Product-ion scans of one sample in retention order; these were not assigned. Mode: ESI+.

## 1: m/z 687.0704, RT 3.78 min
128.0527: 338;
146.0267: 101;
172.0425: 255;
190.0317: 156;
206.0302: 24;
247.0899: 91;
277.0316: 238;
279.9769: 147;
295.0418: 68;
297.9868: 79;
303.0477: 76;
325.0670: 999;
363.0140: 625;
381.0244: 303;
687.0780: 188

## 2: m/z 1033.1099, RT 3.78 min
246.0018: 58;
347.0492: 211;
351.0070: 82;
352.0164: 73;
366.9833: 21;
384.9961: 999;
403.0067: 525;
426.0222: 21;
574.0216: 41;
605.0637: 25;
709.0567: 493

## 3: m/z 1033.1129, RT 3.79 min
77.0551: 26;
127.9487: 29;
139.8162: 28;
309.2244: 27;
340.1306: 33;
347.0489: 219;
351.0081: 32;
352.0183: 49;
384.9962: 999;
403.0072: 505;
501.1955: 31;
574.0165: 61;
709.0566: 509;
897.0932: 32;
1017.3062: 30

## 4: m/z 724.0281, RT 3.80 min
124.0185: 20;
168.0089: 187;
399.9629: 21;
400.9683: 999;
433.9481: 110;
622.9732: 54

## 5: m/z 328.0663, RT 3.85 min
84.0808: 47;
85.8786: 36;
102.0751: 34;
128.0527: 235;
129.0559: 181;
130.0485: 282;
131.0521: 75;
146.0270: 54;
148.0234: 37;
149.0257: 36;
161.1576: 34;
164.8601: 33;
172.0428: 175;
173.0452: 215;
174.0381: 158;
175.0423: 176;
190.0319: 82;
191.0356: 179;
192.0265: 69;
193.0312: 274;
234.0964: 39;
261.9831: 45;
263.9825: 44;
278.0868: 78;
296.0962: 59;
328.0660: 999

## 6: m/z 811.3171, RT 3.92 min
124.0368: 66;
146.0187: 445;
148.9642: 86;
180.0063: 264;
293.1126: 36;
327.0996: 317;
428.1472: 999

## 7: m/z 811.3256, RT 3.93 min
124.0365: 23;
146.0187: 420;
148.9641: 71;
180.0064: 217;
293.1136: 24;
327.0998: 282;
428.1474: 999

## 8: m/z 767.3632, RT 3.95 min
82.0829: 46;
193.0305: 81;
211.0418: 104;
283.0629: 259;
338.1771: 107;
353.1410: 116;
374.8872: 67;
384.1831: 999;
409.3349: 58

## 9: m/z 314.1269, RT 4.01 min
84.9597: 698;
102.9701: 155;
120.9806: 96;
185.0842: 56;
203.0952: 282;
209.0842: 72;
221.1055: 83;
227.0953: 999;
245.1058: 936;
250.1112: 38;
255.0907: 63;
263.1164: 154;
273.1002: 279;
281.1270: 25;
291.1107: 413

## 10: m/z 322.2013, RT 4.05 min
133.0275: 23;
169.0646: 135;
171.0321: 22;
173.0054: 30;
179.9851: 20;
189.0435: 31;
197.0600: 37;
205.0426: 22;
215.0701: 285;
219.1013: 22;
229.0857: 164;
237.0817: 22;
247.0961: 999;
272.9637: 193;
281.1136: 148;
299.0947: 257;
317.1052: 70

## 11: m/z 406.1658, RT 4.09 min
120.0802: 35;
124.0368: 19;
156.8805: 10;
166.0859: 15;
241.1340: 10;
271.1287: 14;
301.1092: 15;
305.1169: 212;
344.1647: 123;
347.1294: 14;
388.1505: 11;
403.2827: 10;
406.1656: 999

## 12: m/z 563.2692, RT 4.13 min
283.0995: 97;
301.0782: 172;
301.1100: 999;
319.1211: 208;
324.1269: 29;
527.2463: 65

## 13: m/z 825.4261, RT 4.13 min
283.0999: 85;
301.1104: 999;
305.1096: 24;
319.1211: 248;
324.1259: 21;
527.2460: 319;
545.2557: 37

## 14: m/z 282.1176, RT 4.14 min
97.0642: 19;
152.1071: 46;
166.1221: 23;
208.2058: 438;
236.1733: 24;
236.2005: 166;
264.1954: 816;
282.1177: 999

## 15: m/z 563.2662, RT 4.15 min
283.0999: 113;
301.0792: 138;
301.1104: 999;
302.1135: 26;
303.0950: 134;
319.1218: 205;
324.1261: 36;
527.2466: 74

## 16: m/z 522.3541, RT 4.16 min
132.0648: 27;
141.9930: 21;
180.1380: 26;
203.8970: 26;
222.2226: 26;
245.1554: 22;
250.2167: 490;
264.1922: 36;
278.2117: 159;
281.1140: 28;
302.2622: 24;
363.3003: 999;
391.2964: 24;
522.3548: 657

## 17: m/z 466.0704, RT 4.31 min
141.0693: 37;
153.9779: 28;
160.0607: 25;
166.0773: 43;
167.0854: 21;
179.0850: 52;
181.1010: 571;
192.0327: 36;
195.1167: 109;
205.1017: 32;
223.1115: 42;
241.1224: 70;
247.0115: 43;
273.0140: 39;
288.0380: 999;
289.0459: 82;
466.0701: 34

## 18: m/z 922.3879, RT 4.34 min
99.0554: 64;
124.0759: 21;
142.0860: 122;
184.0967: 76;
211.0420: 60;
239.0731: 264;
309.1504: 140;
407.1990: 55;
509.2678: 999;
607.2439: 49

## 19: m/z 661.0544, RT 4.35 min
75.0499: 22;
83.8684: 24;
88.0216: 30;
219.9884: 99;
222.0219: 772;
245.7470: 27;
275.0325: 33;
279.0250: 51;
287.0468: 86;
307.0183: 228;
317.2898: 26;
325.0306: 999;
337.0301: 106;
412.0466: 39;
493.9229: 25

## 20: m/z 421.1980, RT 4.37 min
100.0215: 466;
211.1690: 999;
237.0811: 76;
279.1274: 109;
322.1829: 913;
421.1977: 259

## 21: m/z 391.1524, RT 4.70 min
76.0209: 52;
125.0301: 53;
126.9436: 101;
149.0232: 726;
197.8005: 44;
309.1791: 999;
368.0370: 110;
380.3136: 61

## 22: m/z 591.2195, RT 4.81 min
88.0213: 24;
88.0393: 30;
134.0267: 278;
165.0904: 74;
178.0319: 90;
190.0313: 69;
195.0471: 95;
206.0267: 999;
208.0426: 35;
251.1629: 23;
263.1638: 162;
279.1417: 40;
283.1360: 44;
321.1520: 47;
440.1886: 190;
458.1985: 578;
591.2233: 32

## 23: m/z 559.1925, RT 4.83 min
112.0214: 60;
173.0708: 980;
277.0635: 999;
559.1927: 275

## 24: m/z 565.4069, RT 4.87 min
78.1084: 25;
88.0099: 27;
93.8582: 28;
115.0864: 62;
140.0820: 162;
158.0926: 33;
175.1179: 52;
196.1299: 27;
255.1440: 258;
272.1689: 31;
276.9597: 29;
565.4062: 999

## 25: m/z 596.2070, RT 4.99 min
237.0817: 30;
275.0302: 999;
279.1279: 49;
322.1830: 195;
596.2059: 230

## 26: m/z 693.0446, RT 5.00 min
100.0215: 999;
104.1007: 53;
128.0530: 305;
146.0269: 811;
179.9417: 59;
180.0478: 80;
219.0591: 63;
241.7308: 72;
279.0603: 128;
284.9809: 73;
301.0104: 89;
316.9888: 77;
340.9872: 211;
343.0053: 389;
386.9820: 76;
404.9837: 64;
444.0269: 82;
488.0222: 375;
547.4525: 63;
548.0294: 83;
643.8726: 72;
693.0405: 400

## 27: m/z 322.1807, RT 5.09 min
111.0435: 24;
176.0705: 16;
177.0365: 20;
184.0919: 13;
192.1024: 16;
199.1695: 13;
208.0420: 22;
218.1171: 50;
220.0964: 44;
222.1122: 72;
222.1468: 21;
224.1275: 18;
234.0931: 18;
234.1856: 14;
237.0816: 332;
238.0900: 17;
252.1235: 93;
253.1795: 22;
260.1647: 51;
262.1789: 58;
264.1050: 17;
265.1122: 22;
274.8939: 14;
279.1281: 394;
289.2028: 52;
290.1751: 120;
294.2072: 320;
322.1846: 999

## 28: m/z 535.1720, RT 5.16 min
100.0213: 82;
173.0708: 146;
187.0861: 203;
188.0941: 938;
201.1019: 572;
202.1099: 25;
247.0893: 168;
279.0614: 999;
489.1835: 125

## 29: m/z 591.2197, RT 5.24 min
117.0484: 38;
119.0491: 23;
121.0282: 123;
134.0267: 132;
144.0473: 48;
146.0269: 693;
146.0598: 46;
172.0424: 108;
174.0549: 142;
176.0706: 222;
189.0690: 999;
206.0268: 50;
208.0426: 340;
309.0900: 278

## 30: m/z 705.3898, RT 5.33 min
134.0270: 77;
134.0598: 539;
151.0865: 445;
175.0874: 23;
203.1062: 50;
273.1844: 232;
304.2272: 21;
306.1510: 30;
308.1670: 999;
320.1664: 22;
321.1751: 242;
384.1832: 80;
423.2620: 24;
705.3926: 418

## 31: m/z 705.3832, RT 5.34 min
134.0270: 80;
134.0597: 386;
151.0863: 339;
203.1074: 23;
273.1845: 137;
304.2240: 26;
306.1513: 38;
308.1672: 999;
320.1699: 21;
321.1758: 260;
384.1848: 73;
705.3907: 265

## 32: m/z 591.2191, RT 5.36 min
89.0596: 48;
103.9032: 21;
105.0101: 22;
121.0283: 92;
133.0858: 52;
134.0268: 108;
144.0480: 26;
146.0269: 710;
146.0603: 37;
172.0425: 108;
174.0547: 120;
176.0704: 221;
178.0336: 30;
189.0690: 999;
206.0266: 27;
208.0423: 271;
227.1645: 21;
309.0899: 412;
428.9905: 24;
476.9129: 27;
574.4057: 29;
591.2120: 25

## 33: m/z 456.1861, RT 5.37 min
137.0052: 172;
169.1560: 103;
211.1307: 106;
212.1345: 106;
241.9939: 107;
253.9994: 123;
255.0024: 170;
278.9890: 307;
279.9922: 475;
289.2936: 101;
302.1749: 179;
303.1579: 138;
309.1527: 153;
319.1367: 165;
354.0341: 126;
355.0326: 595;
358.1472: 138;
368.0405: 176;
382.0582: 121;
382.1807: 105;
386.1440: 148;
394.2013: 156;
400.1930: 186;
410.1798: 122;
428.1877: 712;
438.1013: 999;
438.1734: 758;
456.1816: 794

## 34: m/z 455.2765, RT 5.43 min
143.0853: 90;
211.1301: 999;
267.1350: 608;
354.0338: 33;
437.0863: 27

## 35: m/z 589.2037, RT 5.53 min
83.1126: 52;
100.0216: 137;
134.1220: 53;
134.9702: 53;
146.0264: 559;
172.0427: 565;
190.0323: 604;
363.3268: 61;
410.1660: 97;
436.1777: 390;
448.2414: 58;
494.2037: 68;
589.2015: 999

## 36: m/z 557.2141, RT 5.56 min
97.0103: 93;
111.0437: 102;
119.0157: 85;
120.0445: 122;
178.0320: 470;
190.0318: 131;
192.1018: 239;
206.0268: 623;
220.0432: 213;
222.0230: 83;
222.0579: 93;
236.0372: 120;
238.0531: 667;
250.0883: 95;
263.1880: 529;
275.1886: 212;
287.1875: 138;
292.1723: 462;
294.1515: 528;
305.1433: 270;
308.1665: 223;
319.1585: 238;
320.1667: 999;
321.1745: 200;
336.1625: 507;
376.1938: 140;
410.1826: 136;
557.2130: 793

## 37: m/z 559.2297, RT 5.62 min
77.9356: 20;
86.9898: 38;
91.0379: 21;
100.0212: 33;
119.0163: 205;
120.0442: 238;
178.0320: 694;
206.0271: 999;
220.0423: 176;
238.0532: 936;
296.1673: 84;
306.1522: 36;
307.1584: 153;
321.1751: 362;
322.1827: 109;
342.1836: 21;
467.1610: 24;
478.4087: 25;
559.2252: 30

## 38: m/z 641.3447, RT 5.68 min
237.0818: 52;
279.1287: 72;
308.1672: 999;
322.1831: 600;
346.1829: 22;
641.3433: 229

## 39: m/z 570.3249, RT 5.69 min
194.1174: 76;
195.1249: 9;
236.0737: 12;
236.2006: 9;
237.0813: 11;
264.1954: 110;
265.2032: 437;
294.1525: 33;
296.1653: 10;
304.1897: 76;
308.1677: 58;
456.2236: 65;
498.2676: 129;
500.2455: 11;
527.3074: 31;
542.3286: 216;
555.2994: 114;
570.3246: 999

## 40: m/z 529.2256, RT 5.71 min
104.1158: 33;
140.9555: 31;
178.0320: 70;
188.0940: 443;
190.0320: 999;
191.0394: 68;
201.1023: 537;
206.0271: 431;
208.0425: 150;
236.0199: 718;
238.0889: 48;
264.0151: 407;
278.1942: 42;
281.1436: 63;
294.1880: 37;
296.1673: 223;
306.1886: 61;
309.1750: 583;
322.1827: 41;
323.1906: 56;
324.1989: 508;
483.2314: 80;
529.2203: 522

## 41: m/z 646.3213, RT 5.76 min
237.0821: 113;
279.1275: 166;
281.1432: 71;
296.1677: 96;
322.1831: 999

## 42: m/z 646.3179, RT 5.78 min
237.0818: 87;
279.1278: 171;
281.1429: 56;
296.1672: 119;
322.1830: 999;
323.1865: 245;
324.1809: 180;
325.1827: 181;
646.3149: 27

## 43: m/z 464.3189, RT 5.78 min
237.0811: 69;
279.1281: 117;
281.1429: 44;
296.1668: 107;
322.1831: 999;
464.3190: 158

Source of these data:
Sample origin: Pseudomonas
Acquired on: Q Exactive
Fraction: 6
Data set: Fractions Pseudomonas
Accession: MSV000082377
